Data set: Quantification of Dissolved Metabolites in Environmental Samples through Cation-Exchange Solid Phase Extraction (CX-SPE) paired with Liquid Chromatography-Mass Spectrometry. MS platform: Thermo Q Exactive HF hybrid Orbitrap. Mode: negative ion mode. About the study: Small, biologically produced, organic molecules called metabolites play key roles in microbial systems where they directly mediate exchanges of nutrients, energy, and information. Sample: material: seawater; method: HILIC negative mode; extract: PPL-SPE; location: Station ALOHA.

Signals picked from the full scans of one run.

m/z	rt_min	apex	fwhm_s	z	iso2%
177.055	1.65	2.2e5	6	-	-
347.151	1.65	1.5e5	20	-	-
295.156	1.65	7.7e4	42	-	-
92.032	1.65	6.2e4	9	-	-
338.134	1.65	5.2e4	14	-	-
275.130	1.65	4.9e4	14	-	-
61.002	1.66	1.9e5	8	-	-
139.076	1.66	1.7e5	10	-	-
153.091	1.66	1.3e5	27	-	-
163.076	1.66	1.2e5	9	-	-
319.119	1.66	1.1e5	27	-	-
245.049	1.66	8.7e4	8	-	-
230.949	1.66	8.2e4	5	-	-
381.192	1.66	5.7e4	22	-	-
235.134	1.66	5.5e4	15	-	-
149.097	1.66	5.1e4	5	-	-
293.140	1.68	1.2e5	32	-	-
361.167	1.68	9.5e4	29	-	-
349.094	1.68	9.0e4	22	-	-
228.951	1.68	8.1e4	5	-	-
235.098	1.68	7.6e4	34	-	-
212.018	1.68	6.9e4	43	-	-
403.141	1.68	6.5e4	17	-	-
352.150	1.68	5.9e4	25	-	-
283.156	1.68	5.7e4	23	-	-
125.096	1.68	5.3e4	5	-	-
307.119	1.70	2.2e5	27	-	-
293.104	1.70	1.9e5	28	-	-
358.758	1.70	1.7e5	5	-	-
356.760	1.70	1.5e5	6	-	-
377.161	1.70	1.4e5	33	-	-
213.023	1.70	1.4e5	6	-	-
225.113	1.70	1.2e5	28	-	-
249.114	1.70	9.9e4	15	-	-
305.104	1.70	9.9e4	27	-	-
345.135	1.70	8.2e4	13	-	-
244.860	1.70	7.5e4	5	-	-
61.998	1.70	7.3e4	57	-	-
84.019	1.70	7.2e4	30	-	-
331.120	1.70	6.8e4	29	-	-
134.059	1.70	6.6e4	24	-	-
331.156	1.70	6.2e4	18	-	-
119.035	1.70	6.0e4	8	-	-
417.156	1.70	5.9e4	23	-	-
205.087	1.70	5.0e4	14	-	-
545.319	1.70	4.9e4	14	-	-
335.151	1.71	2.4e5	30	-	-
242.176	1.71	1.5e5	95	-	-
322.858	1.71	1.1e5	12	-	-
277.109	1.71	1.0e5	19	-	-
291.124	1.71	9.9e4	21	-	-
276.870	1.71	8.3e4	5	-	-
197.118	1.71	7.6e4	13	-	-
251.129	1.71	7.6e4	27	-	-
61.036	1.71	6.8e4	31	-	-
149.009	1.71	6.7e4	4	-	-
179.107	1.71	6.3e4	12	-	-
423.167	1.71	5.9e4	27	-	-
314.768	1.71	5.0e4	5	-	-
242.863	1.71	4.8e4	4	-	-
165.019	1.71	4.8e4	8	-	-
393.193	1.71	4.7e4	25	-	-
157.012	1.71	4.4e4	13	-	-
191.071	1.73	6.1e4	14	-	-
212.130	1.73	5.4e4	6	-	-
209.118	1.73	4.9e4	15	-	-
166.957	1.73	4.0e4	7	-	-
223.061	1.74	2.0e5	7	-	-
226.935	1.76	2.3e5	6	-	-
228.933	1.76	2.1e5	7	-	-
153.022	1.76	2.1e5	6	-	-
240.951	1.76	1.9e5	7	-	-
242.949	1.76	1.6e5	7	-	-
195.102	1.76	1.5e5	21	-	-
193.087	1.76	1.3e5	22	-	-
159.102	1.76	1.2e5	13	-	-
207.066	1.76	6.8e4	19	-	-
263.093	1.76	6.6e4	26	-	-
61.027	1.76	6.2e4	19	-	-
215.129	1.76	6.0e4	8	-	-
179.034	1.76	4.7e4	10	-	-
227.465	1.76	4.4e4	9	-	-
294.844	1.78	1.7e5	10	-	-
237.114	1.78	1.4e5	22	-	-
189.040	1.78	1.3e5	7	-	-
175.097	1.78	1.2e5	6	-	-
296.842	1.78	8.0e4	7	-	-
221.118	1.78	7.7e4	13	-	-
292.846	1.78	7.4e4	12	-	-
138.030	1.78	5.1e4	10	-	-
95.060	1.78	5.1e4	12	-	-
213.113	1.79	1.8e5	15	-	-
187.007	1.79	1.5e5	6	-	-
165.092	1.79	1.5e5	17	-	-
457.266	1.79	1.2e5	12	-	-
501.293	1.79	8.7e4	15	-	-
378.892	1.79	6.1e4	8	-	-
213.040	1.79	5.3e4	5	-	-
223.073	1.79	4.7e4	8	-	-
294.948	1.81	6.7e4	5	-	-
260.923	1.81	5.4e4	5	-	-
291.088	1.81	4.3e4	13	-	-
169.123	1.84	7.7e4	9	-	-
185.064	1.85	1.6e5	6	-	-
369.214	1.85	1.3e5	9	-	-
413.240	1.85	1.2e5	11	-	-
307.156	1.85	9.9e4	32	-	-
182.046	1.85	9.8e4	6	-	-
435.167	1.85	7.6e4	27	-	-
515.272	1.85	6.2e4	10	-	-
231.124	1.85	6.0e4	7	-	-
355.177	1.85	5.7e4	18	-	-
261.114	1.85	4.9e4	27	-	-
339.182	1.85	4.8e4	14	-	-
323.078	1.85	4.5e4	8	-	-
208.934	1.85	4.3e4	9	-	-
112.985	1.87	2.2e5	7	-	-
219.992	1.87	1.5e5	6	-	-
228.161	1.87	1.4e5	6	-	-
213.964	1.87	1.3e5	7	-	-
471.246	1.87	1.2e5	8	-	-
121.065	1.87	6.5e4	26	-	-
135.081	1.87	5.5e4	14	-	-
281.067	1.87	5.2e4	14	-	-
97.065	1.87	4.7e4	12	-	-
273.135	1.87	4.5e4	16	-	-
405.192	1.87	4.5e4	14	-	-
123.019	1.87	4.4e4	9	-	-
325.186	1.89	2.6e5	16	1	-
187.134	1.89	1.3e5	12	-	-
294.984	1.89	1.1e5	7	-	-
169.014	1.89	9.9e4	7	-	-
167.107	1.89	6.1e4	20	-	-
300.171	1.89	5.5e4	6	-	-
324.109	1.89	4.3e4	7	-	-
178.930	1.90	2.6e5	8	-	-
180.927	1.90	1.7e5	7	-	-
152.046	1.90	8.5e4	35	-	-
163.040	1.90	4.9e4	11	-	-
153.055	1.92	1.1e5	10	-	-
286.920	1.92	6.5e4	6	-	-
487.276	1.92	5.8e4	9	-	-
531.304	1.92	5.0e4	10	-	-
253.145	1.92	4.8e4	13	-	-
222.880	1.93	2.6e5	7	-	-
130.953	1.93	2.4e5	7	-	-
270.826	1.93	1.9e5	7	-	-
155.071	1.93	1.6e5	12	-	-
165.055	1.93	1.2e5	8	-	-
296.143	1.93	1.2e5	10	-	-
226.876	1.93	8.8e4	7	-	-
362.803	1.93	8.2e4	6	-	-
250.854	1.93	7.5e4	5	-	-
225.008	1.93	6.6e4	5	-	-
117.091	1.93	5.3e4	8	-	-
270.867	1.95	2.3e5	6	-	-
132.950	1.95	7.6e4	5	-	-
193.050	1.95	4.8e4	13	-	-
155.107	1.95	4.7e4	15	-	-
61.010	1.95	4.6e4	7	-	-
385.152	1.95	4.6e4	13	-	-
315.146	1.95	4.4e4	10	-	-
314.817	1.96	2.2e5	6	-	-
281.161	1.96	2.1e5	7	-	-
427.219	1.96	1.8e5	8	-	-
316.815	1.96	1.6e5	8	-	-
266.830	1.96	1.5e5	7	-	-
203.056	1.96	7.8e4	8	-	-
137.024	1.98	1.2e5	7	-	-
272.864	1.98	1.0e5	5	-	-
76.987	1.98	9.7e4	21	-	-
104.024	1.98	8.6e4	13	-	-
160.062	1.98	8.5e4	13	-	-
92.032	1.98	6.1e4	13	-	-
265.130	1.98	5.0e4	5	-	-
235.061	1.98	4.8e4	8	-	-
119.034	1.98	4.6e4	8	-	-
61.017	1.99	2.3e5	15	-	-
215.002	1.99	8.3e4	6	-	-
191.094	2.01	8.7e4	11	-	-
164.046	2.01	7.7e4	12	-	-
120.019	2.01	7.7e4	13	-	-
79.029	2.01	7.5e4	13	-	-
158.047	2.01	7.4e4	13	-	-
230.105	2.01	7.1e4	8	-	-
179.057	2.01	6.8e4	8	-	-
168.030	2.01	6.6e4	8	-	-
148.062	2.01	6.6e4	12	-	-
84.027	2.01	6.4e4	33	-	-
140.046	2.01	6.1e4	9	-	-
108.039	2.01	5.7e4	13	-	-
123.019	2.01	5.7e4	14	-	-
294.099	2.01	5.4e4	4	-	-
212.876	2.01	5.1e4	6	-	-
211.278	2.01	4.5e4	5	-	-
174.067	2.03	5.9e4	13	-	-
117.045	2.03	5.4e4	7	-	-
237.135	2.04	1.7e5	7	-	-
146.024	2.04	1.1e5	13	-	-
61.018	2.04	1.1e5	8	-	-
